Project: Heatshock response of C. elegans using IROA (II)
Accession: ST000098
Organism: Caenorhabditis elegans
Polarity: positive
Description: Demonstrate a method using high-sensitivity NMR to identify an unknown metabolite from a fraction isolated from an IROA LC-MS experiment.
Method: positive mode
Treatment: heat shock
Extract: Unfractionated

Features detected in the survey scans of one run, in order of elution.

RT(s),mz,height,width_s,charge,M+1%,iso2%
129,293.2463,7.7e5,4,-,-,-
129,252.9879,6.8e5,5,-,-,-
129,145.0262,6.5e5,4,-,-,-
129,258.0049,6.1e5,5,-,-,-
129,206.1506,6.1e5,4,-,-,-
129,253.1601,6.0e5,4,-,-,-
129,292.2429,5.8e5,4,-,-,-
129,285.2195,5.7e5,4,-,-,-
129,276.0163,5.6e5,8,-,-,-
130,284.2162,7.0e5,4,-,-,-
130,287.2263,5.9e5,4,-,-,-
130,289.2329,5.7e5,4,-,-,-
130,291.2396,5.6e5,4,-,-,-
131,384.1568,3.1e6,4,-,-,-
131,371.1132,3.0e6,4,-,-,-
131,383.1535,3.0e6,4,-,-,-
131,372.1167,2.0e6,4,-,-,-
131,132.1019,2.0e6,6,-,-,-
131,184.0689,1.8e6,4,-,-,-
131,382.1501,1.6e6,4,-,-,-
131,183.5672,1.6e6,4,-,-,-
131,381.1468,1.3e6,4,-,-,-
131,192.0803,1.0e6,4,-,-,-
131,178.0487,1.0e6,4,-,-,-
131,192.5821,1.0e6,4,-,-,-
131,183.0656,8.9e5,4,-,-,-
131,182.5639,7.1e5,4,-,-,-
131,380.1434,7.0e5,4,-,-,-
133,162.0761,2.6e6,10,-,-,-
133,177.5470,1.8e6,4,-,-,-
133,140.0707,1.4e6,4,-,-,-
133,168.0962,1.3e6,10,-,-,-
133,163.0794,8.8e5,10,-,-,-
133,188.1281,8.5e5,4,-,-,-
133,124.0790,8.4e5,12,-,-,-
133,247.1291,7.9e5,7,-,-,-
134,152.0319,5.2e6,7,1,20,-
134,157.0487,3.0e6,7,-,-,-
134,156.0452,1.8e6,6,-,-,-
134,184.0581,1.2e6,7,-,-,-
134,214.0023,8.7e5,7,-,-,-
134,144.0655,8.7e5,10,-,-,-
134,155.0419,7.4e5,5,-,-,-
134,201.1234,7.0e5,4,-,-,-
134,264.1092,6.1e5,5,-,-,-
134,190.0781,5.4e5,8,-,-,-
135,144.1020,8.4e5,6,-,-,-
135,230.9781,6.6e5,4,-,-,-
137,261.0944,5.4e6,6,-,-,-
137,270.1245,2.5e6,6,-,-,-
137,269.1212,2.5e6,6,-,-,-
137,262.0977,2.3e6,6,1,21,-
137,202.1914,2.0e6,6,-,-,-
137,212.2249,1.8e6,4,-,-,-
137,268.1177,1.6e6,6,-,-,-
137,211.2216,1.2e6,6,-,-,-
137,267.1144,1.1e6,6,-,-,-
137,203.1948,9.8e5,6,-,-,-
137,305.1816,9.0e5,6,-,-,-
137,201.1121,7.4e5,153,-,-,-
137,277.0684,7.2e5,6,-,-,-
137,266.1110,6.0e5,4,-,-,-
137,210.2182,5.6e5,7,-,-,-
138,300.1681,7.9e6,9,-,-,-
138,138.0492,7.6e6,4,1,15,15
138,141.0593,7.5e6,4,-,-,-
138,291.1379,7.3e6,9,1,31,9
138,301.1715,7.2e6,8,1,4,-
138,294.1447,6.4e6,6,-,-,-
138,299.1648,5.7e6,9,-,-,-
138,295.1487,5.0e6,6,-,-,-
138,159.0278,4.6e6,6,-,-,-
138,308.1917,4.3e6,6,1,26,-
138,307.1883,4.0e6,6,-,-,-
138,164.0445,3.6e6,4,-,-,-
138,298.1615,3.0e6,9,-,-,-
138,157.0972,2.6e6,6,-,-,-
138,296.1542,2.5e6,7,-,-,-
138,158.1006,2.5e6,6,1,19,-
138,306.1849,2.2e6,6,-,-,-
138,297.1582,2.0e6,8,-,-,-
138,163.1173,2.0e6,6,-,-,-
138,160.0311,1.3e6,6,-,-,-
138,186.1126,1.1e6,6,-,-,-
138,163.0412,1.1e6,4,-,-,-
138,175.0018,1.1e6,6,-,-,-
138,164.1207,1.0e6,6,-,-,-
138,180.0185,9.1e5,4,-,-,-
138,312.1165,8.4e5,9,-,-,-
138,162.1130,6.7e5,17,-,-,-
138,192.1326,6.4e5,4,-,-,-
139,87.0441,5.0e6,7,1,4,-
139,204.9795,1.3e6,7,-,-,-
139,189.0071,7.4e5,7,-,-,-
139,105.0547,6.3e5,5,-,-,-
140,131.0637,9.6e5,3,-,-,-
141,161.9696,2.1e6,80,-,-,-
141,132.0656,1.1e6,7,-,-,-
141,127.0502,1.0e6,8,-,-,-
141,223.9884,9.5e5,39,-,-,-
141,126.9983,8.9e5,39,-,-,-
141,201.1598,8.3e5,7,-,-,-
141,154.0475,6.7e5,8,-,-,-
141,117.0651,6.3e5,7,-,-,-
141,116.0618,6.1e5,7,-,-,-
142,125.9863,5.4e6,39,1,3,-
142,102.9703,4.5e6,39,-,-,-
142,84.9597,3.5e6,38,-,-,-
142,120.9809,2.0e6,39,-,-,-
144,158.1540,6.4e6,4,1,9,-
144,163.1230,3.6e6,7,1,10,-
144,275.1350,1.9e6,7,-,-,-
144,163.0278,1.4e6,39,-,-,-
144,99.0033,1.1e6,39,-,-,-
144,276.1384,1.0e6,6,-,-,-
144,279.1485,9.6e5,7,-,-,-
144,281.1551,7.9e5,7,1,33,-
144,285.1684,5.7e5,6,-,-,-
144,280.1516,5.4e5,7,-,-,-
144,150.0143,5.4e5,61,-,-,-
144,284.1650,5.4e5,6,-,-,-
145,143.9969,2.9e6,39,-,-,-
145,145.0173,1.6e6,37,-,-,-
145,148.9758,1.4e6,39,-,-,-
145,128.0194,6.3e5,39,-,-,-
146,135.9454,1.6e6,38,-,-,-
146,130.9651,1.2e6,37,-,-,-
146,158.9614,1.0e6,38,-,-,-
146,163.9650,8.1e5,78,-,-,-
146,176.9807,6.0e5,22,-,-,-
146,157.0836,5.5e5,56,-,-,-
147,184.9857,2.3e6,80,-,-,-
147,286.2229,1.9e6,5,-,-,-
147,290.2363,1.5e6,5,-,-,-
147,283.2129,1.5e6,5,-,-,-
147,284.2162,1.2e6,5,-,-,-
147,289.2329,1.1e6,5,-,-,-
147,220.0393,1.0e6,39,-,-,-
147,293.2463,9.9e5,5,-,-,-
147,285.2195,9.4e5,5,-,-,-
147,287.2263,9.0e5,5,-,-,-
147,292.2430,8.7e5,5,-,-,-
147,291.2398,8.6e5,5,-,-,-
147,288.2296,7.6e5,5,-,-,-
147,288.1310,7.2e5,10,-,-,-
148,279.1010,1.6e6,11,-,-,-
148,289.1344,1.0e6,10,-,-,-
148,122.0193,9.6e5,56,-,-,-
148,153.9560,7.7e5,39,-,-,-
148,280.1043,7.4e5,11,-,-,-
148,122.0577,6.7e5,53,-,-,-
148,185.9849,6.7e5,38,-,-,-
149,201.0083,1.7e6,38,-,-,-
150,189.1419,4.6e6,4,-,-,-
150,190.1452,3.7e6,4,-,-,-
150,185.1286,3.7e6,6,-,-,-
150,194.1587,2.2e6,4,-,-,-
150,182.0674,1.7e6,6,-,-,-
150,186.1318,1.6e6,6,-,-,-
150,188.0874,1.5e6,4,-,-,-
150,193.1554,1.4e6,4,-,-,-
150,188.1386,1.1e6,4,-,-,-
150,215.1219,1.1e6,6,-,-,-
150,223.1487,1.0e6,4,-,-,-
150,120.0930,8.6e5,7,-,-,-
150,222.1453,5.5e5,4,-,-,-
150,187.0840,5.5e5,4,-,-,-
152,242.1434,6.9e6,7,-,-,-
152,241.1401,5.6e6,7,-,-,-
152,234.1166,5.1e6,7,1,21,-
152,240.1367,3.1e6,7,-,-,-
152,157.0736,2.7e6,6,-,-,-
152,239.1333,1.2e6,7,-,-,-
152,255.0951,6.5e5,8,-,-,-
152,238.1300,6.4e5,7,-,-,-
153,350.0833,8.8e6,6,1,29,7
153,212.1030,6.5e6,4,-,-,-
153,358.1098,5.8e6,4,-,-,-
153,220.1299,5.3e6,4,-,-,-
153,132.1309,4.1e6,12,-,-,-
153,125.1074,4.0e6,12,-,-,-
153,249.0135,3.6e6,4,1,25,-
153,219.1265,3.5e6,4,-,-,-
153,152.0568,3.3e6,4,-,-,-
153,357.1065,3.0e6,4,-,-,-
153,213.1064,2.6e6,4,-,-,-
153,254.0303,2.2e6,4,-,-,-
153,131.1275,1.8e6,12,-,-,-
153,126.1108,1.4e6,13,-,-,-
153,218.1232,1.4e6,4,-,-,-
153,253.0270,1.3e6,4,-,-,-
153,356.1032,1.3e6,6,-,-,-
153,153.0601,8.6e5,4,-,-,-
153,355.0998,6.8e5,6,-,-,-
153,283.1491,6.7e5,158,-,-,-
153,372.0653,6.0e5,4,-,-,-
153,201.1234,5.3e5,19,-,-,-
154,124.0588,3.5e6,7,1,15,-
154,127.0688,1.1e6,7,-,-,-
155,104.0334,9.0e6,4,-,-,-
155,171.0892,6.5e6,6,-,-,-
155,158.0925,2.3e6,4,-,-,-
155,164.1126,1.1e6,6,-,-,-
155,170.0858,1.1e6,4,-,-,-
155,159.0959,7.0e5,4,-,-,-
155,130.1242,6.4e5,12,-,-,-
156,288.1190,6.0e6,4,-,-,-
156,167.0758,4.6e6,4,1,15,-
156,103.0301,4.3e6,4,-,-,-
156,298.1526,3.7e6,4,-,-,-
156,297.1492,3.3e6,4,-,-,-
156,289.1223,2.9e6,4,-,-,-
156,296.1459,1.7e6,4,-,-,-
156,126.0661,1.3e6,6,-,-,-
156,179.0049,1.3e6,14,-,-,-
156,216.9899,1.1e6,13,-,-,-
156,194.9773,1.1e6,13,-,-,-
156,295.1424,1.0e6,4,-,-,-
156,215.9802,5.6e5,12,-,-,-
156,198.0074,5.4e5,14,-,-,-
157,161.0322,4.6e6,4,-,-,-
157,226.0839,2.1e6,4,-,-,-
157,181.0261,1.9e6,4,-,-,-
157,190.0711,1.8e6,6,-,-,-
157,145.0705,1.4e6,4,-,-,-
157,203.0080,1.3e6,6,-,-,-
157,198.0527,1.3e6,4,-,-,-
157,195.0879,9.8e5,7,-,-,-
157,212.0530,8.8e5,7,-,-,-
157,192.0777,8.0e5,6,-,-,-
157,191.0743,7.2e5,6,-,-,-
157,197.0945,6.5e5,6,-,-,-
157,196.0912,6.0e5,6,-,-,-
157,193.9739,5.9e5,14,-,-,-
157,194.0845,5.3e5,6,-,-,-
158,218.9587,2.9e6,13,1,25,18
158,129.0759,2.1e6,10,-,-,-
159,103.0301,6.8e6,4,-,-,-
159,211.1190,6.7e6,4,-,-,-
159,213.1257,4.9e6,4,-,-,-
159,145.0293,3.2e6,9,-,-,-
159,221.0920,2.4e6,4,-,-,-
159,212.1223,2.1e6,4,-,-,-
159,232.1290,2.0e6,4,-,-,-
159,140.0683,2.0e6,18,1,10,-
159,217.9932,2.0e6,13,-,-,-
159,222.0954,1.5e6,4,-,-,-
159,231.1257,1.3e6,4,-,-,-
159,76.0385,1.1e6,8,-,-,-
159,73.0285,9.4e5,8,-,-,-
159,142.0192,8.6e5,9,-,-,-
159,115.0391,7.4e5,8,-,-,-
159,214.9832,7.0e5,14,-,-,-
159,396.0443,6.4e5,8,-,-,-
159,120.0373,6.3e5,8,-,-,-
159,184.0189,6.0e5,14,-,-,-
159,119.0525,5.6e5,9,-,-,-
160,271.1586,7.9e6,7,-,-,-
160,279.0208,6.5e6,10,1,31,28
160,294.9932,5.3e6,10,1,29,23
160,141.0159,3.6e6,10,-,-,-
160,278.0175,3.5e6,10,-,-,-
160,270.1553,3.4e6,7,-,-,-
160,275.0073,3.4e6,10,-,-,-
160,290.9798,2.8e6,10,-,-,-
160,293.9900,2.8e6,10,-,-,-
160,119.0340,2.7e6,9,-,-,-
160,282.0309,2.3e6,10,-,-,-
160,222.9721,2.3e6,13,-,-,-
160,298.0033,2.0e6,10,-,-,-
160,283.0344,2.0e6,10,-,-,-
160,144.0260,1.8e6,9,-,-,-
160,162.9978,1.8e6,10,-,-,-
160,269.1520,1.8e6,7,-,-,-
160,299.0067,1.8e6,10,-,-,-
160,276.0108,1.7e6,10,-,-,-
160,291.9832,1.6e6,9,-,-,-
160,285.0381,1.5e6,10,1,32,-
160,167.0112,1.4e6,10,-,-,-
160,277.0141,1.3e6,10,-,-,-
160,221.9688,1.3e6,13,-,-,-
160,397.0476,1.1e6,9,-,-,-
160,400.0575,1.1e6,9,-,-,-
160,292.9868,1.0e6,10,-,-,-
160,185.0223,1.0e6,14,-,-,-
160,401.0610,9.7e5,9,1,38,-
160,189.1234,8.8e5,7,-,-,-
160,284.0347,8.3e5,10,-,-,-
160,398.0508,8.1e5,8,-,-,-
160,399.0541,8.1e5,8,-,-,-
160,166.0079,8.0e5,10,-,-,-
160,268.1486,7.3e5,7,-,-,-
160,311.9958,7.2e5,10,-,-,-
160,194.1403,6.9e5,6,-,-,-
160,143.0226,6.4e5,9,-,-,-
160,288.0482,6.3e5,10,-,-,-
162,213.9797,2.3e6,13,-,-,-
162,166.1283,1.5e6,4,-,-,-
162,190.9638,1.3e6,13,-,-,-
162,181.0088,1.3e6,14,-,-,-
163,202.9864,1.1e6,14,-,-,-
163,178.0015,7.4e5,14,-,-,-
163,156.9808,6.3e5,14,-,-,-
163,395.0787,5.8e5,7,-,-,-
164,174.9915,1.6e6,17,-,-,-
164,206.9998,8.8e5,15,-,-,-
164,203.1391,8.4e5,7,-,-,-
164,145.0972,5.9e5,6,-,-,-
165,86.0960,3.2e6,4,-,-,-
165,227.1390,2.7e6,6,-,-,-
165,238.1759,1.7e6,7,-,-,-
165,228.1424,1.5e6,6,-,-,-
165,237.1726,1.4e6,6,-,-,-
165,347.1279,8.6e5,6,-,-,-
165,177.1420,7.9e5,4,-,-,-
165,236.1692,7.8e5,6,-,-,-
165,359.1681,7.1e5,4,-,-,-
166,346.1245,1.5e6,6,-,-,-
166,185.1285,8.4e5,4,-,-,-
166,190.1452,7.8e5,6,-,-,-
166,130.9652,7.6e5,8,-,-,-
166,358.1647,7.3e5,6,-,-,-
167,237.0436,6.4e5,6,-,-,-
167,231.1453,6.2e5,6,-,-,-
168,160.1040,8.6e6,6,-,-,-
168,89.1065,5.4e6,6,-,-,-
168,159.1007,3.3e6,6,-,-,-
168,155.0872,2.6e6,6,1,18,-
168,139.1190,2.0e6,6,-,-,-
168,232.0267,1.5e6,6,-,-,-
168,238.0467,1.2e6,7,-,-,-
168,74.0867,1.2e6,6,-,-,-
168,216.0544,1.0e6,6,-,-,-
168,158.0973,9.4e5,6,-,-,-
168,176.0659,9.2e5,6,-,-,-
168,222.0749,8.3e5,6,-,-,-
168,182.0860,7.1e5,6,-,-,-
168,156.0421,6.0e5,6,-,-,-
169,167.0815,2.0e6,6,-,-,-
169,134.1063,2.0e6,6,-,-,-
169,172.0983,1.2e6,7,-,-,-
169,170.0917,9.8e5,7,-,-,-
169,159.0643,7.0e5,9,-,-,-
169,168.0849,6.6e5,7,-,-,-
169,149.0234,6.1e5,162,-,-,-
169,355.2191,5.7e5,4,-,-,-
169,171.1314,5.5e5,6,-,-,-
170,154.0474,1.9e6,10,-,-,-
170,180.0395,1.6e6,6,-,-,-
170,156.0542,1.2e6,9,-,-,-
170,353.2126,7.6e5,7,-,-,-
170,155.0508,7.2e5,10,-,-,-
170,177.1100,6.1e5,6,-,-,-
172,175.0227,1.7e6,4,-,-,-
172,252.9655,1.1e6,6,-,-,-
172,159.0731,8.6e5,10,-,-,-
172,257.9821,8.3e5,6,-,-,-
172,159.0546,7.1e5,4,-,-,-
173,93.0651,4.6e6,66,1,9,-
173,258.0948,2.1e6,4,-,-,-
173,266.1217,2.0e6,4,-,-,-
173,243.1364,1.9e6,4,-,-,-
173,265.1183,1.9e6,4,-,-,-
173,236.1129,1.8e6,5,-,-,-
173,244.1397,1.7e6,5,-,-,-
173,135.0845,1.5e6,9,-,-,-
173,137.0912,1.3e6,8,-,-,-
173,204.0867,1.2e6,5,-,-,-
173,264.1149,1.2e6,4,-,-,-
173,242.1331,1.1e6,5,-,-,-
173,212.1135,1.0e6,5,-,-,-
173,211.1102,1.0e6,5,-,-,-
173,259.0982,9.2e5,4,-,-,-
173,138.0946,8.8e5,11,-,-,-
173,237.1164,7.2e5,5,-,-,-
173,210.1068,6.9e5,5,-,-,-
173,263.1116,6.8e5,4,-,-,-
173,136.0878,6.7e5,8,-,-,-
173,241.1298,5.8e5,5,-,-,-
174,193.0711,4.3e6,7,-,-,-
174,210.0484,2.9e6,7,-,-,-
174,365.1597,2.3e6,6,-,-,-
174,364.1562,1.9e6,4,-,-,-
174,204.9794,1.7e6,7,-,-,-
174,135.0757,1.4e6,9,-,-,-
174,189.0071,1.4e6,7,-,-,-
174,209.0450,1.2e6,6,-,-,-
174,173.0894,1.2e6,6,-,-,-
174,363.1528,8.1e5,4,-,-,-
174,192.0677,7.7e5,6,-,-,-
175,170.0858,5.5e6,6,-,-,-
175,359.1395,5.4e6,4,1,35,11
175,189.0576,3.5e6,7,1,16,-
175,132.0657,3.0e6,10,-,-,-
175,353.1193,2.9e6,4,-,-,-
175,204.0283,2.7e6,7,-,-,-
175,358.1361,2.1e6,4,-,-,-
175,134.0723,1.9e6,9,-,-,-
175,354.1228,1.8e6,4,-,-,-
175,137.0824,1.1e6,10,-,-,-
